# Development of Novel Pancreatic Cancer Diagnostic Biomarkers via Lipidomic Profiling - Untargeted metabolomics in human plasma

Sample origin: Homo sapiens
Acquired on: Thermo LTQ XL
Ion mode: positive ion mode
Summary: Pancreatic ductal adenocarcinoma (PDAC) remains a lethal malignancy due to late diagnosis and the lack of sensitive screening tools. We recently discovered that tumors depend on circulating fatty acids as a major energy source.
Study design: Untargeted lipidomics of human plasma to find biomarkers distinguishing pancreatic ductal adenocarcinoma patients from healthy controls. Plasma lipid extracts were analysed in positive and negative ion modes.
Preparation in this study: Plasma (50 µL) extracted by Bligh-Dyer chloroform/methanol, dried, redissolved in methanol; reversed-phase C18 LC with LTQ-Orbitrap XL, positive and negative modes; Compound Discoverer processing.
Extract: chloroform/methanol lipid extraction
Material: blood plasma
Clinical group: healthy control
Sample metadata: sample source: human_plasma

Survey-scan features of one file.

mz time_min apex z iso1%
121.122 0.25 4.5e7 - -
83.046 0.25 7.8e5 - -
260.192 0.25 6.4e5 - -
260.193 0.55 6.8e5 - -
121.122 0.97 4.5e7 - -
121.122 1.01 5.8e7 - -
80.947 1.09 1.9e6 - -
96.921 1.09 1.1e6 - -
203.052 1.10 7.0e6 - -
136.048 1.11 1.4e6 - -
114.066 1.12 2.3e6 - -
116.070 1.12 1.7e6 - -
83.046 1.12 1.2e7 - -
216.922 1.13 1.4e6 - -
281.171 1.16 3.0e6 - -
140.068 1.17 1.2e6 - -
219.026 1.18 3.0e6 - -
106.950 1.20 1.8e6 - -
301.140 1.20 1.2e7 1 16
118.086 1.20 3.5e6 - -
158.963 1.20 3.4e6 - -
90.976 1.21 4.6e6 - -
317.114 1.21 3.9e6 - -
226.951 1.21 2.7e6 - -
242.925 1.22 1.8e6 - -
132.101 1.28 8.5e6 - -
166.086 1.28 3.0e6 - -
157.083 1.29 2.1e6 - -
205.096 1.30 9.6e5 - -
245.135 1.32 2.5e6 - -
205.075 1.36 1.6e6 - -
145.017 1.36 1.4e6 - -
149.023 1.39 1.2e6 - -
207.158 1.47 8.1e6 - -
229.140 1.47 7.4e6 - -
224.185 1.47 2.8e6 - -
163.132 1.47 2.4e6 - -
359.203 1.51 2.5e6 - -
391.229 1.51 2.0e6 - -
145.017 1.58 1.0e6 - -
135.101 1.69 1.1e6 - -
376.258 1.70 4.2e7 1 23
393.285 1.70 2.4e7 1 22
398.240 1.70 8.8e6 1 22
79.075 1.76 4.5e6 - -
61.064 1.77 1.3e7 - -
121.122 1.78 4.7e7 1 8
103.111 1.78 2.1e7 1 7
205.074 1.90 1.8e6 - -
145.017 1.97 1.4e6 - -
316.247 2.04 1.2e6 - -
189.096 2.16 6.7e5 - -
260.236 2.22 4.2e6 1 17
135.101 2.28 1.2e6 - -
199.168 2.44 1.2e6 - -
302.143 2.66 1.3e6 - -
288.289 2.77 3.8e6 - -
281.171 2.86 7.2e6 - -
259.190 2.88 2.4e7 1 15
276.216 2.88 2.1e6 - -
185.117 2.88 2.0e6 - -
205.085 2.91 5.6e6 - -
260.237 2.91 4.2e6 - -
301.140 2.96 8.7e6 1 16
415.292 3.04 1.4e6 - -
393.310 3.05 2.9e7 1 24
288.289 3.06 2.4e6 - -
290.283 3.07 4.7e6 - -
279.158 3.13 2.5e7 1 17
149.023 3.15 3.9e6 - -
309.203 3.23 1.5e7 1 16
199.169 3.24 4.8e7 1 14
111.116 3.24 1.1e7 - -
287.221 3.25 3.7e7 1 17
304.248 3.25 2.1e7 1 18
247.226 3.31 1.7e6 - -
281.171 3.36 1.2e6 - -
302.143 3.37 1.1e6 - -
135.101 3.40 8.9e5 - -
104.115 3.41 1.2e6 - -
468.307 3.47 1.3e6 - -
518.323 3.50 9.7e5 - -
494.323 3.60 2.6e6 - -
316.320 3.70 1.7e6 - -
568.339 3.71 9.2e5 - -
544.338 3.73 1.5e6 - -
520.338 3.76 1.5e7 1 26
542.319 3.77 8.2e5 - -
478.292 3.79 7.9e5 - -
214.252 3.83 1.1e6 - -
288.268 3.85 1.4e6 - -
275.257 3.90 7.9e5 - -
135.101 3.90 6.7e5 - -
496.338 3.99 2.8e7 1 27
518.320 4.00 1.1e6 - -
231.250 4.04 1.0e6 - -
522.354 4.06 1.7e7 1 25
318.314 4.06 2.0e6 - -
230.247 4.11 7.1e6 - -
301.140 4.11 4.2e6 - -
316.320 4.11 2.3e6 - -
279.158 4.12 1.7e7 - -
480.343 4.14 1.8e6 - -
256.262 4.17 7.9e6 1 19
325.309 4.21 7.6e6 1 22
343.319 4.21 4.9e6 - -
510.354 4.21 3.1e6 - -
280.161 4.21 2.9e6 - -
283.262 4.21 1.5e6 - -
365.301 4.21 1.4e6 - -
205.085 4.23 3.5e6 - -
482.360 4.24 2.6e6 - -
282.278 4.26 7.4e6 - -
269.226 4.26 4.9e6 - -
228.231 4.27 1.8e7 1 15
270.278 4.27 2.8e6 - -
303.288 4.30 3.7e6 - -
508.375 4.32 1.5e6 - -
122.125 4.33 1.6e6 - -
199.168 4.33 1.4e6 - -
283.273 4.36 2.9e6 - -
284.294 4.36 1.4e6 - -
546.351 4.38 3.8e6 1 27
524.369 4.42 1.5e7 1 26
298.309 4.47 1.4e7 1 19
242.247 4.53 4.6e6 - -
270.278 4.54 1.7e7 1 18
149.023 4.54 3.6e6 - -
199.169 4.58 8.4e5 - -
413.265 4.62 5.7e6 1 23
424.341 4.62 1.9e6 - -
284.294 4.62 4.6e6 - -
391.283 4.65 2.7e7 1 26
473.317 4.68 2.2e6 - -
310.310 4.70 8.0e6 1 20
371.315 4.70 6.0e6 1 25
332.291 4.70 1.6e6 - -
393.297 4.71 1.3e6 - -
312.325 4.73 4.1e6 - -
298.309 4.74 2.2e6 - -
256.262 4.78 4.4e7 1 18
325.309 4.78 9.2e5 - -
301.140 4.82 2.8e6 - -
336.325 4.82 2.3e6 - -
244.263 4.82 8.2e5 - -
311.305 4.82 3.5e6 - -
282.278 4.82 8.5e5 - -
199.169 4.82 8.4e5 - -
326.340 4.94 1.1e7 1 23
104.115 4.95 4.9e5 - -
270.278 5.01 4.8e6 1 17
298.309 5.02 1.7e7 1 20
352.357 5.04 9.4e5 - -
312.325 5.04 1.2e6 - -
407.384 5.05 2.5e6 - -
338.341 5.13 2.9e7 1 24
675.673 5.13 1.2e6 - -
360.322 5.15 3.9e6 - -
457.340 5.15 1.5e6 - -
435.358 5.16 2.1e7 1 28
323.234 5.16 2.0e6 - -
98.984 5.16 1.2e6 - -
122.125 5.20 7.8e5 - -
340.356 5.22 5.9e6 1 21
366.321 5.22 1.4e6 - -
391.283 5.25 1.4e6 - -
284.294 5.27 4.4e7 1 21
298.310 5.32 1.2e6 - -
400.341 5.36 1.1e6 - -
340.320 5.36 6.3e5 - -
301.140 5.41 3.5e6 1 16
281.171 5.41 6.7e5 - -
372.292 5.41 6.6e5 - -
199.168 5.41 6.3e5 - -
287.221 5.41 5.3e5 - -
242.283 5.50 6.6e6 1 17
308.294 5.50 1.5e6 - -
429.371 5.58 1.5e6 - -
258.278 5.63 3.5e7 1 18
426.356 5.63 9.2e5 - -
536.429 5.63 1.0e6 - -
340.356 5.63 8.5e5 - -
302.143 5.63 4.8e5 - -
366.372 5.66 5.7e5 - -
675.541 5.71 1.5e6 1 40
442.352 5.80 1.9e6 1 25
701.556 5.81 1.7e6 1 42
312.325 5.81 4.2e5 - -
287.220 5.89 3.5e5 - -
536.429 5.93 6.2e5 - -
281.171 5.93 4.9e5 - -
391.283 5.93 4.8e5 - -
209.051 5.93 3.9e5 - -
302.143 5.93 3.7e5 - -
260.192 5.94 3.3e5 - -
689.557 5.99 5.4e5 - -
756.552 6.06 4.1e5 - -
780.552 6.11 6.4e5 1 47
756.551 6.18 4.0e5 - -
782.567 6.18 3.0e5 - -
663.451 6.25 3.7e5 1 48
703.572 6.27 2.7e6 1 43
806.566 6.37 5.1e5 1 48
379.353 6.39 2.4e6 1 21
301.140 6.41 2.0e5 - -
732.552 6.41 1.5e5 - -
209.051 6.41 1.5e5 - -
782.567 6.47 6.9e5 1 47
760.574 6.54 1.2e5 - -
758.566 6.60 1.1e6 1 46
281.171 6.72 1.7e5 - -
195.035 6.72 1.6e5 - -
258.278 6.73 1.7e6 1 16
209.051 6.73 2.2e5 - -
272.294 6.73 2.2e5 - -
135.101 6.73 1.8e5 - -
429.371 6.73 3.5e5 - -
83.046 6.80 1.6e5 - -
452.480 6.83 3.5e5 - -
199.168 6.83 2.3e5 - -
784.582 6.86 1.3e6 1 49
792.588 6.86 2.2e5 - -
810.598 6.87 3.0e5 - -
369.350 6.90 2.5e6 1 29
742.572 6.91 1.1e6 1 47
121.122 6.92 7.2e6 - -
768.587 6.94 1.2e6 1 54
772.582 6.94 5.3e5 - -
149.023 6.96 7.4e5 - -
391.282 6.96 3.5e5 - -
279.158 6.97 4.2e6 1 17
301.140 6.97 1.1e6 - -
205.085 6.97 8.0e5 - -
794.603 6.97 4.8e5 - -
272.293 6.98 3.1e5 - -
731.604 6.99 3.4e5 - -
209.051 6.99 2.3e5 - -
734.567 7.03 1.9e5 - -
760.583 7.11 9.8e5 1 47
810.598 7.23 4.8e5 1 52
301.140 7.26 3.8e5 - -
786.598 7.34 8.9e5 1 46
272.294 7.53 3.3e5 - -
812.614 7.63 3.7e5 - -
480.512 7.69 2.8e6 1 34
281.171 7.74 3.9e5 - -
199.168 7.75 4.8e5 - -
149.023 7.76 1.5e6 - -
287.220 7.76 4.3e5 - -
279.158 7.78 9.2e6 1 17
258.278 7.78 2.0e6 - -
205.085 7.78 1.8e6 - -
391.283 7.78 6.4e5 - -
260.193 7.78 4.2e5 - -
135.101 7.78 3.7e5 - -
759.636 7.89 3.7e5 - -
270.315 7.95 2.4e6 1 20
788.614 8.03 3.9e5 - -
287.313 8.29 3.6e6 - -
286.309 8.33 2.0e7 - -
279.158 8.33 1.0e7 - -
205.085 8.33 2.1e6 - -
564.461 8.35 8.1e5 - -
149.023 8.36 1.5e6 - -
391.283 8.36 7.0e5 - -
280.161 8.38 1.7e6 - -
647.457 8.59 5.1e5 - -
508.543 8.69 3.2e6 1 38
122.125 8.69 5.2e5 - -
258.278 8.84 2.8e6 - -
281.171 8.88 1.2e6 - -
301.140 8.88 6.2e6 1 16
157.083 8.88 4.7e5 - -
309.203 8.89 4.9e5 - -
463.446 8.94 6.2e6 1 27
813.683 9.04 5.8e5 - -
787.667 9.04 3.4e5 - -
814.686 9.08 3.1e5 - -
135.101 9.18 3.5e5 - -
122.125 9.40 5.3e5 - -
199.168 9.40 4.5e5 - -
259.281 9.55 5.4e5 - -
122.125 9.57 4.7e5 - -
122.125 9.63 4.3e5 - -
199.168 9.76 4.6e5 - -
258.278 9.90 3.4e6 - -
536.574 10.01 1.7e6 1 38
286.309 10.04 7.9e6 - -
287.313 10.16 1.5e6 - -
259.281 10.24 5.3e5 - -
199.168 10.26 4.0e5 - -
122.125 10.36 4.6e5 - -
815.698 10.47 4.5e5 - -
185.092 10.55 3.6e5 - -
122.125 10.66 4.5e5 - -
199.168 10.70 3.8e5 - -
199.168 11.33 4.3e5 - -
185.092 11.39 4.2e5 - -
122.125 11.54 3.7e5 - -
185.092 11.60 4.1e5 - -
185.092 11.82 4.2e5 - -
287.303 12.04 9.2e5 - -
287.313 12.13 1.1e6 - -
209.051 12.49 9.0e5 - -
199.169 12.49 4.4e5 - -
304.247 12.66 3.9e5 - -
325.309 12.80 3.5e5 - -
122.125 12.87 4.9e5 - -
287.220 12.87 4.4e5 - -
304.247 12.91 3.8e5 - -
304.247 13.13 3.9e5 - -
325.309 13.14 3.4e5 - -
534.528 13.30 4.7e5 - -
533.525 13.34 1.5e6 - -
391.283 13.43 8.4e5 - -
122.125 13.45 4.6e5 - -
301.140 13.58 1.0e7 1 17
304.247 13.58 4.0e5 - -
413.265 13.58 5.4e5 - -
304.247 13.70 3.5e5 - -
304.247 13.81 3.6e5 - -
304.247 14.21 3.6e5 - -
122.125 14.38 4.7e5 - -
122.125 14.66 4.1e5 - -
304.247 14.75 4.1e5 - -
304.247 14.86 3.8e5 - -
135.101 14.87 3.4e5 - -
122.125 15.03 4.4e5 - -
185.092 15.05 5.3e5 - -
287.221 15.22 4.6e5 - -
135.101 15.22 3.8e5 - -
304.247 15.31 3.9e5 - -
122.125 15.41 4.9e5 - -
281.171 15.65 2.0e6 - -
309.203 15.65 8.3e5 - -
135.101 15.67 3.4e5 - -
122.125 15.77 4.3e5 - -
149.023 15.80 1.8e6 - -
135.101 15.80 3.5e5 - -
279.158 16.03 1.0e7 1 17
135.101 16.04 3.9e5 - -
304.247 16.33 3.9e5 - -
304.247 16.59 3.7e5 - -
260.192 16.60 3.4e5 - -
205.085 16.84 2.0e6 - -
466.533 17.19 1.0e6 - -
195.035 17.29 6.0e5 - -
205.082 17.42 7.0e5 - -
135.101 17.50 4.9e5 - -
226.951 17.51 2.5e6 - -
158.963 17.51 2.3e6 - -
90.976 17.54 2.2e6 - -
157.083 17.55 9.6e5 - -
83.046 17.56 4.1e6 - -
104.115 17.56 8.1e5 - -
191.022 17.66 5.0e6 - -
189.097 17.66 3.2e7 1 10
205.074 17.66 2.8e7 1 7
145.017 17.66 2.3e7 - -
161.065 17.66 6.9e6 - -
259.020 17.66 3.1e6 - -
177.043 17.66 2.7e6 - -
274.974 17.66 1.6e6 - -
129.039 17.67 7.2e6 - -
303.077 17.67 1.5e6 - -
147.050 17.67 1.3e6 - -
121.122 17.78 3.5e7 - -
62.068 17.97 4.6e5 - -
121.122 18.16 4.2e7 - -
316.308 18.22 7.7e5 - -
191.022 18.42 4.8e5 - -
62.068 18.45 5.1e5 - -
260.193 18.47 5.1e5 - -
121.122 18.54 4.4e7 - -
191.022 18.54 4.9e5 - -
62.068 18.58 5.6e5 - -
121.122 18.62 4.6e7 - -
260.192 18.75 5.6e5 - -
62.068 19.09 5.8e5 - -
121.122 19.23 4.9e7 - -
302.143 19.59 5.3e5 - -
